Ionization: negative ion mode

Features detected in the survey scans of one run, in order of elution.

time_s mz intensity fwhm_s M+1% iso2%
92 740.528 5.0e4 26 - -
92 826.566 4.3e4 32 58 -
92 805.585 4.1e4 17 - -
92 269.249 3.9e4 36 29 -
92 717.532 3.9e4 35 - -
93 369.981 1.5e5 14 - -
93 294.983 8.1e4 32 - -
93 832.577 5.8e4 33 - -
93 834.592 4.9e4 44 - -
95 698.563 8.0e4 26 - -
95 673.487 5.2e4 30 - -
95 248.081 1.0e5 32 23 -
95 893.582 6.5e4 21 - -
95 790.533 5.3e4 8 56 -
95 282.253 5.1e4 27 - -
95 700.506 3.8e4 32 - -
95 279.234 3.8e4 28 - -
96 447.135 1.1e5 33 32 -
96 845.583 1.1e5 32 - -
96 239.060 1.1e5 29 - -
96 336.328 1.0e5 22 - -
96 804.582 6.4e4 30 - -
96 294.180 5.6e4 43 - -
96 897.612 4.8e4 33 - -
96 795.562 4.4e4 29 - -
98 763.568 2.9e5 35 44 13
98 860.617 8.8e4 35 52 23
98 807.601 6.1e4 44 - -
98 616.475 4.1e4 24 - -
99 269.140 2.3e5 21 12 -
99 223.029 6.4e4 30 - -
99 388.156 4.8e4 30 27 -
101 761.554 4.6e4 26 46 -
101 402.022 4.3e4 29 - -
102 437.242 4.1e4 29 24 -
102 253.145 3.6e4 35 - -
107 584.359 6.6e4 30 - -
113 236.106 3.9e4 27 - -
116 81.046 1.7e5 327 - -
116 277.145 4.3e4 56 - -
121 185.155 7.5e4 64 - -
121 498.290 6.5e4 33 36 -
122 165.041 2.4e5 44 - -
123 289.102 2.3e5 32 19 -
124 171.139 4.3e5 49 12 -
124 144.111 6.8e4 35 - -
124 226.182 3.6e4 46 - -
125 158.127 8.3e4 43 - -
126 465.107 3.0e5 26 19 5
126 433.081 6.4e4 32 - -
126 437.112 5.3e4 20 - -
126 448.308 5.1e4 20 35 -
127 177.093 3.8e4 50 - -
128 464.110 8.5e4 27 - -
129 480.105 2.0e5 19 - -
130 201.114 3.6e4 72 - -
131 228.161 8.2e4 15 16 -
133 482.106 1.1e5 14 - -
133 255.063 7.9e4 13 - -
133 220.937 4.7e4 40 - -
136 185.028 3.8e4 25 - -
138 420.084 3.5e5 13 - -
138 453.108 2.7e5 26 15 5
138 404.089 2.4e5 15 - -
138 911.198 7.8e4 32 31 -
138 452.110 6.9e4 21 - -
138 163.077 5.5e4 23 - -
138 849.163 5.4e4 6 - -
138 927.193 5.3e4 35 - -
138 214.145 4.7e4 15 - -
138 398.231 4.1e4 17 - -
138 910.201 4.0e4 15 - -
138 308.235 3.9e4 15 - -
139 198.955 1.1e5 82 - -
141 129.056 2.4e5 9 - -
142 177.031 8.0e4 37 - -
144 298.914 4.7e4 38 27 -
145 129.056 2.2e5 52 - -
145 172.958 1.3e5 78 - -
145 197.057 6.2e4 32 - -
145 154.948 5.4e4 9 - -
145 183.103 4.3e4 50 - -
147 135.057 1.2e5 34 - -
147 167.047 8.3e4 32 - -
147 300.084 8.3e4 19 - -
148 483.392 4.0e4 9 - -
148 258.921 1.3e5 48 - -
148 193.026 1.1e5 26 - -
148 173.057 7.9e4 20 - -
150 504.103 4.2e4 38 - -
151 587.092 3.1e5 49 27 -
151 505.099 1.6e5 53 - -
151 486.124 1.2e5 55 - -
151 433.081 6.6e4 26 - -
151 153.031 6.3e4 34 - -
154 91.022 2.7e5 70 - -
154 192.067 1.7e5 24 - -
154 75.009 1.3e5 14 - -
154 149.001 1.1e5 26 14 -
154 482.836 5.1e4 14 - -
154 103.004 4.1e4 15 - -
154 169.015 4.0e4 24 - -
154 151.040 3.9e4 49 - -
156 125.036 1.8e5 43 - -
156 989.231 1.5e5 30 40 14
156 155.083 1.1e5 21 - -
156 483.146 9.0e4 36 - -
156 988.234 7.0e4 31 - -
156 317.052 5.1e4 17 - -
156 120.781 3.9e4 55 - -
156 155.072 3.8e4 73 - -
157 586.096 1.7e5 39 - -
157 567.100 6.2e4 21 - -
160 169.062 1.0e5 33 - -
163 448.079 4.0e4 23 - -
164 395.101 4.1e5 18 - -
164 449.075 1.9e5 24 21 -
164 466.089 1.8e5 24 - -
164 509.113 1.1e5 39 - -
164 266.067 9.6e4 19 15 -
164 417.097 8.8e4 12 18 -
164 696.167 7.4e4 9 24 -
164 138.020 6.3e4 8 - -
164 240.029 6.0e4 17 - -
164 508.117 6.0e4 26 - -
164 956.209 4.7e4 35 - -
164 184.026 4.6e4 43 - -
164 482.843 4.0e4 12 62 -
165 145.034 3.0e5 27 13 -
165 102.020 1.9e5 27 - -
165 473.073 1.4e5 49 - -
165 308.026 9.7e4 21 - -
165 112.004 6.8e4 36 - -
165 155.047 6.3e4 39 - -
165 232.047 4.6e4 15 - -
165 472.077 3.9e4 42 - -
166 386.003 7.3e4 20 - -
166 555.067 4.1e4 29 - -
167 957.206 1.1e5 32 43 -
168 396.105 6.2e4 20 23 -
169 243.161 3.7e4 21 - -
170 101.061 2.3e5 39 - -
170 190.055 1.7e5 20 - -
170 138.020 6.2e4 8 - -
171 394.105 1.0e5 17 - -
171 393.086 6.3e4 22 - -
171 362.074 4.5e5 24 - -
171 418.081 4.2e5 9 14 -
171 419.065 3.7e5 23 16 -
171 309.010 1.1e5 17 - -
171 478.102 9.1e4 66 - -
171 417.084 9.0e4 12 - -
171 168.031 8.6e4 57 - -
171 103.004 7.3e4 15 - -
171 418.068 6.5e4 35 - -
171 157.015 6.3e4 32 - -
171 134.048 4.7e4 114 - -
173 929.208 3.4e5 20 36 12
173 186.041 2.2e5 44 - -
173 897.183 2.0e5 18 36 -
173 928.211 1.6e5 20 - -
173 896.185 1.1e5 15 - -
173 220.179 5.2e4 10 - -
173 231.032 5.1e4 23 - -
173 183.030 4.9e4 26 - -
173 482.836 3.6e4 25 - -
174 390.074 2.3e5 22 - -
174 527.069 8.5e4 21 - -
174 507.078 7.4e4 17 - -
174 526.073 3.8e4 16 - -
174 870.192 1.3e5 14 34 -
174 271.058 5.8e4 38 - -
174 100.041 5.8e4 56 - -
174 837.163 4.5e4 14 - -
174 344.063 3.9e4 23 - -
174 176.029 3.8e4 30 - -
174 444.082 3.6e4 18 - -
175 426.104 4.1e4 17 - -
176 158.083 4.1e4 27 - -
177 548.107 1.5e5 21 - -
177 439.091 1.3e5 27 - -
177 869.188 3.9e5 17 - -
177 868.192 1.7e5 15 - -
177 445.078 1.6e5 19 - -
177 915.193 1.2e5 20 37 -
177 438.095 4.0e4 26 - -
179 131.035 2.1e5 24 - -
179 172.026 4.7e4 35 - -
179 154.948 4.0e4 12 - -
180 353.050 1.3e5 20 23 -
180 143.035 1.0e5 51 - -
180 914.196 6.4e4 20 - -
180 186.114 5.7e4 23 - -
180 105.936 4.7e4 24 - -
180 107.934 3.9e4 9 - -
180 158.010 3.8e4 32 - -
182 196.062 1.2e5 21 - -
182 367.089 1.1e5 20 - -
182 183.078 6.4e4 66 - -
182 547.109 3.7e4 20 - -
182 127.040 3.6e4 58 - -
183 130.931 2.1e5 35 - -
183 132.930 1.0e5 30 - -
185 564.127 6.7e4 18 - -
185 116.935 5.1e4 39 - -
186 236.005 1.7e5 13 - -
186 123.902 1.5e5 44 - -
186 379.053 1.1e5 17 16 -
186 132.868 1.0e5 20 - -
186 283.058 7.5e4 20 - -
186 257.031 6.2e4 12 - -
186 125.900 5.7e4 9 - -
186 210.983 5.3e4 12 - -
186 223.799 3.9e4 6 - -
186 186.017 3.8e4 17 - -
187 244.047 4.8e5 18 11 -
187 256.047 2.8e5 30 11 -
187 238.073 2.6e5 15 13 -
187 565.124 2.4e5 27 26 8
187 469.117 5.2e4 21 - -
188 187.025 4.1e5 30 - -
188 203.068 8.3e4 48 - -
188 176.039 6.4e4 21 - -
189 243.063 7.2e4 30 - -
189 119.035 1.3e5 24 - -
189 114.936 1.2e5 33 - -
189 194.058 8.3e4 20 - -
189 146.046 5.3e4 32 - -
189 641.159 4.9e4 12 30 -
189 214.036 4.8e4 45 - -
189 459.057 4.7e4 9 - -
189 199.073 4.5e4 42 - -
189 183.042 3.7e4 58 - -
191 254.079 1.1e5 21 - -
191 174.041 3.9e5 24 9 -
191 307.085 1.7e5 9 14 -
191 218.031 1.1e5 23 - -
191 253.020 7.9e4 21 - -
191 169.015 5.2e4 45 - -
191 362.091 4.1e4 9 - -
192 389.089 4.1e4 27 - -
192 185.057 8.4e4 27 - -
192 154.015 8.2e4 59 - -
192 220.179 4.4e4 9 - -
192 469.120 4.2e4 6 23 -
192 142.015 3.9e4 39 - -
192 125.900 3.6e4 15 - -
194 434.076 1.4e5 26 - -
194 286.105 6.5e4 20 - -
194 182.046 6.5e4 20 - -
194 235.046 4.4e4 8 - -
194 306.089 4.0e4 12 - -
195 378.074 2.9e5 17 - -
195 435.060 2.2e5 24 - -
195 365.037 1.0e5 20 19 -
195 336.083 5.2e4 15 - -
195 390.086 1.5e5 27 14 -
195 188.021 1.5e5 24 - -
195 167.047 9.2e4 27 - -
195 334.083 8.2e4 14 - -
195 140.036 4.0e4 72 - -
195 273.073 3.7e4 21 - -
197 160.025 3.9e4 26 - -
198 145.008 5.8e4 8 - -
198 144.968 3.9e4 18 - -
200 426.062 5.7e4 15 - -
200 127.004 4.1e5 38 - -
200 87.009 2.9e5 66 - -
200 87.045 1.4e5 39 - -
200 269.031 1.2e5 24 20 -
200 325.005 3.7e4 21 - -
201 189.004 1.9e5 24 - -
201 111.056 1.2e5 20 - -
201 147.019 8.3e4 41 - -
201 168.067 7.7e4 20 - -
201 159.030 4.9e4 99 - -
201 145.061 4.2e4 41 - -
203 335.080 3.7e5 14 - -
203 406.069 2.5e5 12 - -
203 451.057 1.2e5 18 20 -
203 375.039 6.5e4 21 - -
203 316.068 5.3e4 26 - -
203 434.063 4.7e4 23 - -
203 396.051 4.7e4 30 - -
203 293.069 4.4e4 21 - -
203 450.059 3.6e4 15 - -
203 393.049 3.5e5 26 - -
203 425.058 3.4e5 18 - -
203 228.052 3.3e5 24 - -
203 135.057 2.2e5 59 - -
203 385.064 1.7e5 20 - -
203 222.034 1.6e5 23 22 -
203 321.064 1.5e5 32 - -
203 121.041 1.5e5 57 - -
203 258.062 1.4e5 21 - -
203 392.053 8.5e4 21 - -
203 348.063 6.7e4 14 - -
203 406.081 5.9e4 27 - -
203 104.007 5.8e4 26 - -
203 116.007 5.5e4 23 - -
203 229.036 4.4e4 22 - -
203 818.560 4.2e4 41 - -
203 183.013 4.1e4 15 - -
203 320.068 3.8e4 12 - -
203 436.063 3.8e4 17 - -
204 202.012 3.4e5 21 - -
204 212.057 1.9e5 29 - -
204 137.036 6.7e4 33 - -
204 151.052 6.2e4 48 - -
204 152.036 5.7e4 72 - -
206 266.999 4.3e4 35 - -
207 203.003 8.8e4 18 - -
207 192.067 4.8e4 23 - -
209 376.070 5.9e4 18 - -
209 129.014 4.5e4 15 - -
210 275.041 1.2e5 39 - -
210 210.983 4.9e4 29 - -
210 159.067 4.2e4 71 - -
210 124.041 3.7e4 45 - -
212 394.053 4.7e4 26 - -
212 359.044 4.2e4 14 - -
212 133.014 3.7e5 66 - -
212 129.024 4.3e4 17 - -
215 220.047 8.2e4 42 - -
215 185.010 5.6e4 23 - -
215 213.052 4.5e4 34 - -
216 347.027 2.7e5 46 - -
216 155.072 5.0e4 29 - -
216 274.057 4.3e4 22 - -
216 129.015 4.0e4 14 - -
218 268.047 3.6e5 29 13 -
218 507.118 8.5e4 35 - -
218 287.089 4.9e4 17 - -
219 153.031 8.1e4 42 - -
219 131.024 5.5e4 57 - -
219 168.082 4.0e4 8 - -
219 130.088 4.0e4 35 - -
221 208.986 1.4e5 45 - -
221 255.063 1.2e5 57 - -
221 130.015 5.6e4 105 - -
221 103.999 4.9e4 83 - -
221 160.026 4.9e4 27 - -
221 849.614 4.3e4 17 - -
221 85.004 3.7e4 21 - -
221 460.061 3.6e4 28 - -
222 245.031 3.1e5 27 12 -
222 351.058 1.1e5 21 - -
222 975.216 8.1e4 39 - -
222 145.020 4.3e4 8 - -
224 348.030 4.8e4 31 - -
224 914.195 4.9e4 35 - -
224 808.167 3.8e4 22 - -
225 129.031 3.1e5 42 - -
225 153.067 3.0e5 39 - -
225 123.057 3.0e5 45 - -
225 467.121 2.5e5 64 - -
225 943.191 1.6e5 36 - -
225 572.079 6.1e4 31 - -
225 337.042 5.5e4 9 - -
225 979.260 4.9e4 30 - -
227 459.057 1.4e5 27 - -
227 294.994 1.1e5 39 - -
227 977.174 6.9e4 25 - -
227 189.052 4.3e4 45 - -
227 185.155 4.3e4 17 - -
227 916.196 3.9e4 6 - -
227 468.839 3.8e4 9 - -
228 491.084 9.7e4 27 - -
228 261.026 7.8e4 24 - -
228 944.194 5.8e4 21 - -
228 996.273 5.1e4 27 - -
230 961.201 3.4e5 36 - -
230 472.109 1.2e5 38 - -
230 683.115 4.3e4 30 - -
230 164.029 4.1e4 19 - -
230 281.078 4.1e4 18 - -
230 96.009 4.1e4 6 - -
230 469.057 3.9e4 39 - -
230 974.219 3.7e4 9 - -
230 763.568 3.6e4 9 - -
231 155.083 1.2e5 21 - -
231 351.075 3.9e4 13 - -
231 261.062 3.6e4 33 - -
231 103.000 3.6e4 6 - -
233 469.067 1.0e5 45 - -
233 555.066 4.3e4 31 - -
233 468.833 3.5e4 7 - -
233 871.146 4.5e4 13 - -
233 957.249 4.0e4 15 - -
233 447.058 3.6e4 25 - -
234 179.055 1.3e5 25 - -
234 469.074 8.7e4 40 - -
234 224.044 6.7e4 12 - -
234 458.061 5.0e4 25 - -
234 293.998 3.6e4 18 - -
236 562.088 5.8e4 36 38 -
236 960.204 1.7e5 31 - -
236 163.015 1.1e5 18 - -
236 901.177 5.4e4 24 - -
236 189.052 4.6e4 10 - -
